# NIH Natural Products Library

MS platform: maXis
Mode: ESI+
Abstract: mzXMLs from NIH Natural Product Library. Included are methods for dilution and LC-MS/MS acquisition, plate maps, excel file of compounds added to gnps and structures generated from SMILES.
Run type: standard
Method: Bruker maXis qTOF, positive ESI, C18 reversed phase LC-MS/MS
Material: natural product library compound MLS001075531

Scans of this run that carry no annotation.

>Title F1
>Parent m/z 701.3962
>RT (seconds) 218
m/e	INTENSITY (%)
223.9333	68
275.0335	62
335.8704	50
355.9878	46
370.8606	65
378.0822	44
393.0458	72
402.1578	51
402.2073	63
403.9279	46
422.8369	60
438.8365	37
448.9886	47
455.8213	53
516.0677	38
563.3301	76
628.2993	37
701.4014	100

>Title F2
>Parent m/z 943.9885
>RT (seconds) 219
m/e	INTENSITY (%)
402.1721	21
453.9368	17
476.8203	16
480.4605	36
496.8489	18
547.8912	19
572.8036	22
586.8456	34
607.7515	21
616.8578	23
641.8116	23
646.8385	20
687.6497	16
691.7686	16
766.9145	26
796.7030	24
888.0260	25
943.9879	100

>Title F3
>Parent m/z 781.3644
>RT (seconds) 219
m/e	INTENSITY (%)
158.9653	13
219.0725	19
273.1291	13
330.2369	14
346.2245	19
370.9490	12
378.7910	12
383.9728	13
402.1801	100
403.1852	45
459.0482	11
481.1239	12
481.1544	19
484.9339	13
523.1820	10
524.2068	13
693.9862	17
708.0599	12

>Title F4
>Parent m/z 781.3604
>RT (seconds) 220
m/e	INTENSITY (%)
160.1117	14
222.9486	13
254.1333	17
287.8581	19
295.8895	15
397.2636	11
402.1812	100
402.2239	18
403.1841	84
404.1895	19
450.8930	15
545.0948	14
551.1291	12
693.9883	12
695.0022	12
695.9628	11
723.3092	13
725.5698	12

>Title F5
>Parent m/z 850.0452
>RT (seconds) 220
m/e	INTENSITY (%)
175.9934	23
189.0488	19
347.0657	20
368.9927	17
370.9529	20
375.6636	20
393.2118	16
403.1924	23
406.1031	20
461.9868	15
483.7249	20
523.9425	15
545.2993	18
563.9777	15
614.9610	23
636.0161	18
804.6325	18
807.9897	100

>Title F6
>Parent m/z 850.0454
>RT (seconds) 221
m/e	INTENSITY (%)
319.9450	38
402.1751	29
404.1877	29
431.9551	29
432.2034	31
501.8256	26
565.9410	24
572.8560	23
573.1370	27
578.9362	27
583.9706	25
607.9673	27
687.5035	25
749.9611	25
804.9204	25
807.9918	100
808.9930	29
809.0629	27

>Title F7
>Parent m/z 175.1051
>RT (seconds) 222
m/e	INTENSITY (%)
105.0704	12
128.9502	36
138.9552	100
140.9897	43
152.9504	47
156.9679	41
159.0908	43

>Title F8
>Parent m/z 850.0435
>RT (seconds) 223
m/e	INTENSITY (%)
288.0032	19
299.9121	19
318.0006	22
366.9843	20
402.1834	45
441.1704	16
451.1338	18
523.9469	22
526.6977	18
553.5660	17
583.9609	19
611.0629	21
655.9615	19
675.9812	50
741.7586	21
786.8348	16
808.0007	100
809.0085	31

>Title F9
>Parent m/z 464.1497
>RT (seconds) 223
m/e	INTENSITY (%)
181.7777	33
216.9213	30
251.1942	31
254.9080	35
261.0458	26
262.8852	32
283.0728	100
304.0904	33
304.1147	37
315.0686	26
326.0438	24
372.8681	24
403.1284	39
418.1313	27
421.8390	28
432.1371	33
436.1473	24
464.1539	33

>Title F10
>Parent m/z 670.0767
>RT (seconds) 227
m/e	INTENSITY (%)
196.0219	31
210.0737	87
219.0783	100
220.0929	31
228.0865	38
279.0620	37
283.0822	33
294.0811	36
328.1044	37
328.2975	36
332.0805	31
346.1097	88
354.0978	37
402.1101	41
402.1774	77
403.1799	52
528.4716	39
636.3423	31

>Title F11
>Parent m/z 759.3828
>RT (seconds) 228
m/e	INTENSITY (%)
148.0743	12
184.8417	13
186.9040	12
191.1163	22
245.1272	29
249.9340	12
254.2380	13
273.1227	100
274.1302	49
309.9178	13
319.0059	12
364.1873	17
380.1956	48
381.1917	12
402.1817	25
419.1331	12
465.1579	13
600.0578	12

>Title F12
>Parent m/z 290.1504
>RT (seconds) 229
m/e	INTENSITY (%)
160.0790	41
173.0958	32
174.0896	34
175.1654	16
178.0219	45
179.0271	44
191.1157	40
240.1948	21
245.1311	40
246.1288	33
273.1219	100
279.0656	37

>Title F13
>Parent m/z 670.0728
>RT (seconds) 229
m/e	INTENSITY (%)
210.0788	100
219.0874	51
220.0931	59
235.1015	34
251.0304	36
283.0697	33
289.1599	38
297.0069	65
310.0897	41
319.0944	40
341.2285	34
346.1010	53
347.1661	42
402.1796	43
432.0300	33
432.9406	38
467.1264	49
604.9975	40

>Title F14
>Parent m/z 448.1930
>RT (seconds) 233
m/e	INTENSITY (%)
119.0636	30
122.0609	26
160.0900	100
173.0774	22
184.0741	19
209.9691	22
216.9420	28
226.0532	33
243.9385	27
280.9339	26
293.1161	17
316.3808	28
323.2325	20
341.1071	23
374.3610	28
414.8455	34
417.1697	18
418.1818	19

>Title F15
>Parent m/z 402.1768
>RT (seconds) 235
m/e	INTENSITY (%)
133.0827	28
158.9654	27
212.0971	33
216.0283	30
229.2333	34
243.0875	29
250.1544	9
295.2019	21
303.1438	15
334.8793	23
341.2468	30
399.4209	18
402.1821	100

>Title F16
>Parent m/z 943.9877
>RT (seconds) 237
m/e	INTENSITY (%)
95.0104	46
107.9647	45
135.9846	50
139.0726	39
155.0574	35
320.0021	36
372.9375	40
407.3717	37
425.4606	47
439.0370	47
440.0426	38
503.8654	38
512.7863	45
519.9457	48
682.6849	45
757.7101	35
778.6609	35
943.9897	100

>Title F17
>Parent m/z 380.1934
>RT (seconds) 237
m/e	INTENSITY (%)
100.8597	41
114.8844	38
190.0820	65
191.1245	54
199.1386	42
207.1751	39
228.1287	46
240.8830	52
245.1230	52
246.0382	48
247.1321	45
270.8904	43
273.1217	100
274.1197	46
277.2365	51
317.1991	37
329.0192	47
359.2438	38

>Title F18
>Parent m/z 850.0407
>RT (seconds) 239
m/e	INTENSITY (%)
154.9979	36
189.8214	54
267.8231	56
452.8520	41
456.9442	30
465.8064	27
508.9804	34
515.9686	40
523.9654	37
541.7775	31
551.8490	34
553.9503	30
677.9556	30
737.0558	35
807.9924	100
808.1085	29
809.0162	33
810.0220	28

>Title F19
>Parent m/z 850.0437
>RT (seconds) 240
m/e	INTENSITY (%)
236.9574	24
288.0978	29
289.9182	24
360.9395	30
414.5008	27
438.8366	30
441.9776	25
538.1282	22
598.1334	35
602.7374	23
636.9951	29
676.0186	22
684.7299	22
701.8189	25
744.6779	23
808.0107	100
809.0134	28
824.2679	25

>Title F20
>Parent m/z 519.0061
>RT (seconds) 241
m/e	INTENSITY (%)
158.0632	82
163.0236	38
166.0310	80
226.9308	67
250.8569	54
254.9749	57
268.2174	16
270.2259	20
323.2289	31
333.0606	100
339.9538	82
342.9365	46
355.8905	75
365.8264	57
403.0208	48
426.7878	49
462.9843	56

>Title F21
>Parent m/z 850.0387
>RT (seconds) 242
m/e	INTENSITY (%)
206.9890	42
227.9243	40
365.8454	35
411.1526	34
454.1151	34
454.4502	37
457.0293	45
460.9181	34
477.2116	48
503.9325	68
515.9145	35
517.9599	42
606.8983	41
623.0973	36
635.9507	35
693.9594	40
807.9976	100
809.0143	43

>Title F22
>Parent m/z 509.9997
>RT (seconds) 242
m/e	INTENSITY (%)
129.8786	70
130.0442	77
134.9999	84
137.0963	63
174.0896	70
177.0538	81
183.0790	100
189.0681	98
199.0965	77
224.0169	77
225.9036	79
231.0722	79
246.9256	82
301.0129	70
301.0612	68
353.1884	81
381.1733	70
391.0679	68

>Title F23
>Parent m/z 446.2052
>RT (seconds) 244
m/e	INTENSITY (%)
121.9663	19
193.9320	15
195.0645	22
212.0854	27
232.9061	21
233.0641	18
246.1318	20
248.8873	21
278.9191	20
282.9489	19
292.3566	15
330.9462	16
359.9268	19
359.9872	18
397.1446	17
421.9126	30
437.9449	18
446.2057	100

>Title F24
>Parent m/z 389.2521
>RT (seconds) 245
m/e	INTENSITY (%)
96.8976	41
147.0564	28
149.0276	34
161.0625	39
182.9820	45
210.0411	5
215.1220	39
334.8973	44
386.1515	37
387.2363	34
389.2517	100

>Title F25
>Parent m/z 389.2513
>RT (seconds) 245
m/e	INTENSITY (%)
149.0228	39
158.9302	44
163.9525	45
180.9576	40
239.1100	44
272.1859	49
313.1321	32
327.6974	5
389.2496	100

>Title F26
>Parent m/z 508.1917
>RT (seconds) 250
m/e	INTENSITY (%)
133.0942	41
143.0723	39
156.0279	35
191.0822	29
199.0627	31
201.0672	40
205.9908	29
217.0886	36
242.9199	37
297.0067	36
302.8631	35
315.8924	29
335.1342	33
348.6695	33
349.1121	100
350.1171	75
475.2180	32
501.8704	48

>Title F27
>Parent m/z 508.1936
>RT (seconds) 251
m/e	INTENSITY (%)
107.9667	12
157.1487	18
196.1446	9
199.0964	10
215.0727	14
244.8470	10
256.0979	12
282.8853	11
292.8980	15
299.1096	17
332.1131	12
348.8218	10
349.1158	100
350.1219	25
382.8809	13
462.2136	12
464.8403	12
505.3854	13

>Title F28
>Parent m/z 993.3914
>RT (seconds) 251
m/e	INTENSITY (%)
208.1301	21
306.1033	18
336.8854	20
344.3790	18
349.1123	100
349.1462	26
350.1125	19
445.3105	20
508.1930	50
509.1962	49
524.1658	19
675.2485	28
676.2555	21
677.2405	22
834.3174	33
836.3615	19
852.2440	18
993.3790	25

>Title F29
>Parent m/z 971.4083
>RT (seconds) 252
m/e	INTENSITY (%)
214.0028	16
236.0300	14
277.0740	16
280.8170	20
347.0991	18
349.1125	100
350.1130	18
365.2174	15
400.2325	13
429.9059	14
486.2037	20
508.1950	33
509.2019	18
640.2293	25
647.2182	16
720.2346	13
803.1202	14
967.7630	14

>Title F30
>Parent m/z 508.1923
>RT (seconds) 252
m/e	INTENSITY (%)
120.0789	41
133.0919	49
142.0599	60
174.0423	48
191.0794	46
195.0339	57
222.1440	40
245.1242	49
273.1192	58
274.1201	47
281.1702	38
327.1373	39
348.9891	39
349.1124	100
396.4666	47
427.1207	39
431.1944	37
506.2325	37

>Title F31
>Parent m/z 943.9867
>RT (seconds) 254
m/e	INTENSITY (%)
233.1066	15
265.9696	19
302.3610	17
308.0565	25
347.1695	15
402.8648	20
403.2364	20
411.0677	17
451.5060	27
498.5094	15
531.7802	17
586.5419	24
653.3238	23
676.8365	18
692.3287	18
803.7576	17
902.0006	16
943.9896	100

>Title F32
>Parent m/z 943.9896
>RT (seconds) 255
m/e	INTENSITY (%)
163.0540	20
167.0944	29
303.1575	22
357.3374	23
403.1365	25
431.2068	21
462.8256	21
487.0092	34
526.1772	22
529.2039	20
575.1782	25
587.2507	22
636.0511	23
643.7947	21
734.9444	20
742.8867	26
910.7550	28
943.9950	100

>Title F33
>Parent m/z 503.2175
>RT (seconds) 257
m/e	INTENSITY (%)
148.0744	32
161.1157	34
220.0281	35
225.0906	33
243.1054	53
253.0875	84
266.2036	33
267.1136	47
271.0946	100
272.1013	35
285.1024	29
285.1226	38
292.9084	27
295.0933	91
295.1209	33
313.1003	33
365.0312	29
485.2299	28

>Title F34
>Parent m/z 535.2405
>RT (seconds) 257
m/e	INTENSITY (%)
131.0904	16
231.0692	20
251.1060	18
253.0888	100
254.0907	19
254.9972	17
260.9527	21
262.8434	16
267.1010	15
271.0962	27
272.0991	15
285.1328	18
295.0994	63
296.0977	15
313.1052	16
321.9813	20
390.0177	18
485.2036	73

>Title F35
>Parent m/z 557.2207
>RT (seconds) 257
m/e	INTENSITY (%)
117.1117	31
121.9532	31
179.0084	32
224.9145	37
238.0833	30
259.1169	33
271.1657	36
289.1090	30
293.0855	39
329.0265	45
347.8264	28
362.8480	33
365.1533	44
382.0287	26
452.0520	42
470.1725	27
525.1944	100
526.1977	49

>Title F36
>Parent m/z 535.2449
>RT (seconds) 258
m/e	INTENSITY (%)
171.0801	15
206.9490	14
215.0729	14
243.0938	25
253.0862	100
254.0899	58
255.0958	15
271.0949	51
272.0988	35
286.1050	16
295.0953	74
313.1018	15
314.1052	17
345.1382	14
378.1756	15
433.9422	15
485.2032	35
486.2136	18

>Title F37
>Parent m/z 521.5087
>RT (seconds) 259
m/e	INTENSITY (%)
95.0124	38
150.9608	56
168.9780	39
181.0809	44
188.9755	37
216.8571	39
245.0818	100
246.0945	35
261.1104	52
288.1080	35
303.9623	39
319.9311	37
327.0908	49
328.0887	47
330.4000	59
349.0786	38
450.0696	59
503.3387	46

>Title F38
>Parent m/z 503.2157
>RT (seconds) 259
m/e	INTENSITY (%)
148.0739	12
167.0045	14
195.2092	17
229.0748	13
237.0771	13
253.0842	100
254.0898	44
255.0735	14
257.0801	12
259.1361	12
271.0968	50
285.1140	14
285.1396	13
295.0996	43
313.0988	11
314.1087	15
333.9622	14
419.8102	14

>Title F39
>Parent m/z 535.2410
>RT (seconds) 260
m/e	INTENSITY (%)
98.9797	17
102.0908	19
134.9930	16
229.0918	23
243.1011	23
253.0880	61
254.0888	40
257.1312	25
271.0977	65
295.0991	100
296.0986	33
313.1064	20
340.9050	17
345.1455	21
362.3023	17
383.0136	17
454.0304	18
485.2071	27

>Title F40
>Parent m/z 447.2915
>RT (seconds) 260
m/e	INTENSITY (%)
109.0927	13
128.9525	21
173.0120	18
216.1249	12
234.9001	8
270.3209	25
289.1023	23
291.1703	11
291.9520	9
299.8710	10
302.2816	6
324.6691	16
389.1849	17
411.1366	9
447.2901	100

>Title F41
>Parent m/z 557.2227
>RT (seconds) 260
m/e	INTENSITY (%)
233.0309	22
262.8984	14
270.9397	18
287.0788	14
287.2379	15
357.0142	22
370.8343	26
387.6512	15
387.9138	34
449.1242	20
455.9324	16
457.1912	25
474.2468	28
510.1668	22
513.4132	20
525.2066	100
526.1957	39
527.1962	24

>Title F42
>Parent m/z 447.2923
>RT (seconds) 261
m/e	INTENSITY (%)
113.9074	8
164.9224	6
179.0697	6
184.2172	10
265.0325	11
273.1490	5
273.1753	6
277.8267	4
317.8624	8
326.1195	8
341.9789	11
343.8844	11
362.0560	9
422.1746	11
447.2959	100

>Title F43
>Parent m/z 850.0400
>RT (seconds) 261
m/e	INTENSITY (%)
162.9576	20
212.0739	26
245.9326	25
391.0325	26
403.0768	25
434.8393	26
491.8177	22
521.0947	20
548.9401	20
616.6851	20
623.8279	20
676.0023	19
693.9700	19
707.2078	21
807.7410	25
807.9859	100
808.0338	61
809.0765	23

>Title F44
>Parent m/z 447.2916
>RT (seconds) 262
m/e	INTENSITY (%)
190.1150	39
205.1147	20
215.1224	20
221.0449	21
229.0827	21
241.9221	23
243.8608	25
249.0947	24
256.2382	19
267.0973	23
278.0822	39
282.8922	21
391.2096	37
392.4151	22
411.7703	25
445.2687	26
445.7308	28
447.2959	100

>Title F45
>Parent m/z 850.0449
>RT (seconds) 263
m/e	INTENSITY (%)
274.0016	63
319.9310	45
338.9344	37
339.9464	45
348.9669	38
397.8194	51
495.9710	38
499.8437	48
528.7144	51
562.5939	64
593.0336	41
614.7836	45
614.8329	41
640.0231	44
675.9432	48
675.9879	44
808.0058	100
809.0020	76

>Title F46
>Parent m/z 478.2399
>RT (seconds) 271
m/e	INTENSITY (%)
120.0790	10
121.0690	11
122.0587	10
141.0745	10
152.9135	10
160.0855	100
161.0906	22
180.0979	9
217.0680	12
253.0842	11
256.1649	11
259.1424	18
298.1226	10
310.0685	10
313.1285	10
314.1261	16
337.0535	10
430.0669	9

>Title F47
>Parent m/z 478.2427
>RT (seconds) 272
m/e	INTENSITY (%)
120.0833	40
151.1197	36
160.0868	100
161.0882	26
180.1021	29
262.1082	25
266.2327	25
277.0973	34
280.0638	31
325.0061	34
326.1302	42
355.0199	33
375.0275	30
376.0264	32
376.0727	32
411.0336	26
413.0637	26
429.0480	33

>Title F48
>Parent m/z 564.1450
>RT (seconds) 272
m/e	INTENSITY (%)
116.0629	14
133.0827	12
172.0754	13
185.9095	11
255.1052	11
262.7756	11
279.0621	11
292.0471	11
293.0734	18
293.8969	11
318.0786	19
319.0706	15
321.0647	22
327.0402	11
332.9443	13
336.0824	100
337.0920	24
425.2307	14

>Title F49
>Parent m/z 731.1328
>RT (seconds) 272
m/e	INTENSITY (%)
208.2163	34
248.9031	24
250.1859	23
267.0940	23
268.1001	27
272.8792	25
299.3059	29
318.1711	31
338.9087	35
360.0515	25
377.0651	100
449.0101	31
497.2661	27
504.9516	23
523.9153	25
530.0239	35
550.5547	27
565.9648	27

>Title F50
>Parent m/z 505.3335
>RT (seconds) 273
m/e	INTENSITY (%)
171.0305	17
196.0860	13
198.1763	14
230.9450	14
273.1554	18
282.8753	16
337.0936	17
357.0327	16
359.0136	14
362.0293	16
377.0305	16
384.2179	16
387.9566	14
403.9881	14
421.8963	15
437.2912	13
496.2944	21
505.3309	100

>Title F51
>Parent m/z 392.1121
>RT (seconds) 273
m/e	INTENSITY (%)
149.0301	23
194.2425	19
197.0096	16
223.0467	19
236.1645	24
249.0569	19
286.0779	22
312.0553	15
316.1046	21
332.1059	17
338.0549	17
347.2140	21
351.1042	21
358.0730	100
359.0730	40
374.0983	35
375.0982	24
376.1189	19

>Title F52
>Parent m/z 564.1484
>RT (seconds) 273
m/e	INTENSITY (%)
124.0812	16
165.0936	14
185.0799	15
226.2326	14
262.0855	13
268.8697	12
292.0517	22
292.0721	13
293.0705	34
318.0797	16
320.0866	12
321.0593	50
336.0854	100
337.0920	17
337.1265	13
377.0614	15
424.0781	12
456.0978	14

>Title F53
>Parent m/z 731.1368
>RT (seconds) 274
m/e	INTENSITY (%)
169.0994	10
249.1574	12
307.9447	10
337.0662	14
344.9850	12
359.0461	26
377.0617	100
378.0661	26
381.3519	16
394.0173	11
399.0269	15
420.9647	13
429.0562	12
432.1827	13
443.9800	12
450.2930	13
498.8339	12
576.9696	13

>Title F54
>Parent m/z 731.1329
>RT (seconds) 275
m/e	INTENSITY (%)
136.0610	8
162.8990	5
245.8476	6
251.1531	4
317.9721	5
319.0555	5
337.0689	10
338.0692	5
359.0532	10
360.0490	9
365.0537	6
374.0526	5
375.0156	5
376.0278	5
377.0636	100
378.0648	26
379.0631	8
513.5569	6

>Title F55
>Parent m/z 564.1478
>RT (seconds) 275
m/e	INTENSITY (%)
124.0789	10
173.0798	9
177.1172	9
210.1831	9
221.9600	9
242.8329	11
254.0665	9
262.0919	9
265.0712	9
278.0421	21
291.9343	10
319.0786	14
320.0482	16
321.0634	49
322.0670	18
336.0894	100
337.0885	28
337.1131	10

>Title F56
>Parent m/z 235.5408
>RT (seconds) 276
m/e	INTENSITY (%)
125.1009	98
141.0795	67
148.0137	62
150.9460	72
153.0661	62
161.9478	93
165.0092	70
165.0322	68
165.0666	60
167.0069	73
168.0090	83
168.0580	65
171.0227	100
193.0626	70
206.0793	65
215.0231	72
220.0487	98
223.0140	63

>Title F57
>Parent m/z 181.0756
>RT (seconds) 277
m/e	INTENSITY (%)
105.9987	39
121.0317	45
133.8760	64
153.0711	39
154.0626	32
181.0747	100

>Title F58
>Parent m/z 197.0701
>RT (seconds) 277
m/e	INTENSITY (%)
128.0635	22
129.0474	21
130.0850	15
132.0492	25
134.9421	14
138.9505	35
143.0176	16
143.0795	19
152.0533	14
156.9616	32
156.9816	22
168.0672	58
168.1277	20
169.0748	87
170.0849	18
179.0621	19
192.9742	21
197.0683	100

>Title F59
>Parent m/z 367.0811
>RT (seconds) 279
m/e	INTENSITY (%)
146.0709	46
155.0943	56
160.0336	54
178.0722	46
187.0509	45
194.0983	57
233.0641	45
234.0654	44
237.0472	46
239.1008	47
251.0649	91
264.0871	61
279.0677	88
290.0606	46
291.0607	44
309.0788	67
320.0334	44
335.0559	100

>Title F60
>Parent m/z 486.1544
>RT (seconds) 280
m/e	INTENSITY (%)
133.9866	28
161.0625	25
170.8588	25
175.0757	29
187.1163	27
190.0645	30
201.0487	56
201.0941	40
218.0921	28
219.0996	32
231.1010	100
259.0175	30
282.1160	29
328.1208	28
346.1326	33
358.3766	29
395.1441	24
441.0995	31
